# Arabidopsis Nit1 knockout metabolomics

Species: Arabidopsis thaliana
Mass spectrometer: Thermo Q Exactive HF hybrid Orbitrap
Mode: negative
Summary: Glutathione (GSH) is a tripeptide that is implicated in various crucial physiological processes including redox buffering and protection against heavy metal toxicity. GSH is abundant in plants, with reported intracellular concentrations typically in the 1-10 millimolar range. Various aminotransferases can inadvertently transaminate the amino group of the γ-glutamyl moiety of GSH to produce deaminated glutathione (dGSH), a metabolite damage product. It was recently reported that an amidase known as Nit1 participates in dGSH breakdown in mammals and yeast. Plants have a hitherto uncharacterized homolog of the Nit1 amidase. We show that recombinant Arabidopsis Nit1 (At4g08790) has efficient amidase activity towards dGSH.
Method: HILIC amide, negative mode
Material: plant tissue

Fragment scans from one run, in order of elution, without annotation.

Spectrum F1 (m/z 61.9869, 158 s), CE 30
61.9870 / 100

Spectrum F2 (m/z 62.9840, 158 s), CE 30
62.9841 / 100; 62.9910 / 31

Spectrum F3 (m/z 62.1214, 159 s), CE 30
61.9870 / 100

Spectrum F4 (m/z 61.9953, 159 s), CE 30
61.9870 / 100

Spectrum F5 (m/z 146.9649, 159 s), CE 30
61.9870 / 100

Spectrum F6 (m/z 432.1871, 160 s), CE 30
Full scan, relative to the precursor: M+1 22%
61.9870 / 100

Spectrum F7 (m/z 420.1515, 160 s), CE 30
61.9870 / 100

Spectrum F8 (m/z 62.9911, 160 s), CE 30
62.9841 / 100; 62.9910 / 31

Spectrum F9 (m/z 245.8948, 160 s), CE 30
61.9870 / 100; 199.9012 / 40; 245.8947 / 43

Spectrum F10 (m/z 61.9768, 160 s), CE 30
61.9870 / 100

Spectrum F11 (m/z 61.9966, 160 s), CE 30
61.9870 / 100

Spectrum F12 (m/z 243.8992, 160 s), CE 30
61.9870 / 100; 197.9059 / 41; 243.8993 / 39

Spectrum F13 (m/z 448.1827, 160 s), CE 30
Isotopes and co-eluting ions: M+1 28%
61.9870 / 100

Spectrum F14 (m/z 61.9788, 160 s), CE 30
61.9870 / 100

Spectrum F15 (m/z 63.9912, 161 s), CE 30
63.9912 / 100

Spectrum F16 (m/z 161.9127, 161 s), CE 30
61.9870 / 12; 115.9195 / 100; 161.9127 / 28

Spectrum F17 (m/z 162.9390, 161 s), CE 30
61.9870 / 100; 116.9197 / 14

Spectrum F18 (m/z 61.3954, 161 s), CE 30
61.3930 / 57; 61.3970 / 69; 61.5797 / 42; 61.5904 / 19; 61.8529 / 100

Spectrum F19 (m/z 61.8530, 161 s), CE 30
61.9870 / 100

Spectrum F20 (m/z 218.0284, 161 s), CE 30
50.3735 / 85; 60.2329 / 84; 76.4926 / 82; 113.9251 / 98; 118.0296 / 100; 183.3324 / 82

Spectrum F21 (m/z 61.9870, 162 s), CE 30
61.9870 / 100

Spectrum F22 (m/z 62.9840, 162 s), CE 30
62.9841 / 100; 62.9910 / 31

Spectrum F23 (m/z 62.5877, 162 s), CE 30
61.9869 / 100; 62.9839 / 4; 62.9909 / 1

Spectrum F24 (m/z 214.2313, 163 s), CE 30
61.9870 / 68; 103.9190 / 100; 122.8932 / 11; 149.9122 / 53; 167.9229 / 5; 186.8970 / 14; 195.9061 / 15

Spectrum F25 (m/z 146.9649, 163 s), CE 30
61.9870 / 100

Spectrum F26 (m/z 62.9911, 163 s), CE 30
62.9841 / 100; 62.9910 / 31

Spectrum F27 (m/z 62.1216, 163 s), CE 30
61.9870 / 100

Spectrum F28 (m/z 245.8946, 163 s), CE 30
61.9870 / 100; 199.9012 / 41; 245.8948 / 35

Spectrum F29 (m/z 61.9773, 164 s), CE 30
61.9870 / 100

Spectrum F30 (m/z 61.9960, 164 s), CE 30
61.9870 / 100

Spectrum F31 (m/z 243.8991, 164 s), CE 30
61.9870 / 100; 197.9059 / 43; 243.8993 / 38

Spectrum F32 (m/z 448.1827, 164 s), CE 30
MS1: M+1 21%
61.9870 / 100

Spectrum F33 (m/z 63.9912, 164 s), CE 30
63.9913 / 100

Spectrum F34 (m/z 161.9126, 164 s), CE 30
61.9870 / 10; 115.9196 / 100; 161.9128 / 29

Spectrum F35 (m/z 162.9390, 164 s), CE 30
61.9870 / 100; 116.9197 / 14

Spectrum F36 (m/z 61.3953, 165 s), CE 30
61.3936 / 99; 61.3976 / 45; 61.5798 / 40; 61.8508 / 86; 61.8549 / 100

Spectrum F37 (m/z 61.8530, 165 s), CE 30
61.9870 / 100

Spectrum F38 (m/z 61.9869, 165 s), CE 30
61.9870 / 100

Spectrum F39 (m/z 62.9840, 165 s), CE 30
62.9841 / 100; 62.9909 / 30

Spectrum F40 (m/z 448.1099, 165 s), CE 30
61.9870 / 100

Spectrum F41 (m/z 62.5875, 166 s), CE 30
61.9869 / 100; 62.9839 / 3; 62.9910 / 1

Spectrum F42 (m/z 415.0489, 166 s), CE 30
61.9870 / 11; 115.0026 / 14; 175.0241 / 100

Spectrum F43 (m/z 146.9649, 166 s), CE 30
61.9870 / 100

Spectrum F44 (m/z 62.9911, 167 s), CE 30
62.9841 / 100; 62.9909 / 31

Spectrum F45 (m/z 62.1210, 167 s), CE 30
61.9870 / 100

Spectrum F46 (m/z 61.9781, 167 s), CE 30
61.9870 / 100

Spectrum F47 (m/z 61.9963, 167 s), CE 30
61.9870 / 100

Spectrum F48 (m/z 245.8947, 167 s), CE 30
61.9870 / 100; 199.9013 / 41; 245.8948 / 45

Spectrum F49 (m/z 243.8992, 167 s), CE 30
61.9870 / 100; 197.9059 / 45; 243.8993 / 47

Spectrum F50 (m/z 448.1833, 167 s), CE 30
61.9870 / 100

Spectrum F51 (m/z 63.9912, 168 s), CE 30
63.9913 / 100

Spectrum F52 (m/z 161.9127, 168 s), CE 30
61.9870 / 10; 115.9196 / 100; 161.9128 / 28

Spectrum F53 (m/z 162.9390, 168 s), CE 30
61.9870 / 100; 116.9197 / 13

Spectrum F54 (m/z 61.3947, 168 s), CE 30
61.3926 / 27; 61.3963 / 100; 61.4205 / 28; 61.5779 / 40; 61.8532 / 44

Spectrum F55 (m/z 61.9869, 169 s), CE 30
61.9870 / 100

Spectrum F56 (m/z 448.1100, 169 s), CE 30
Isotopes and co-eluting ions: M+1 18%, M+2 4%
61.9870 / 100

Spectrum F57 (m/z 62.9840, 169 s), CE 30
62.9841 / 100; 62.9910 / 30

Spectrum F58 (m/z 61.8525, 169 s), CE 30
61.9870 / 100

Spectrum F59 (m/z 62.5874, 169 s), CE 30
61.9869 / 100; 62.9839 / 3; 62.9910 / 1

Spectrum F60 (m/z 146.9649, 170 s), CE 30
61.9870 / 100
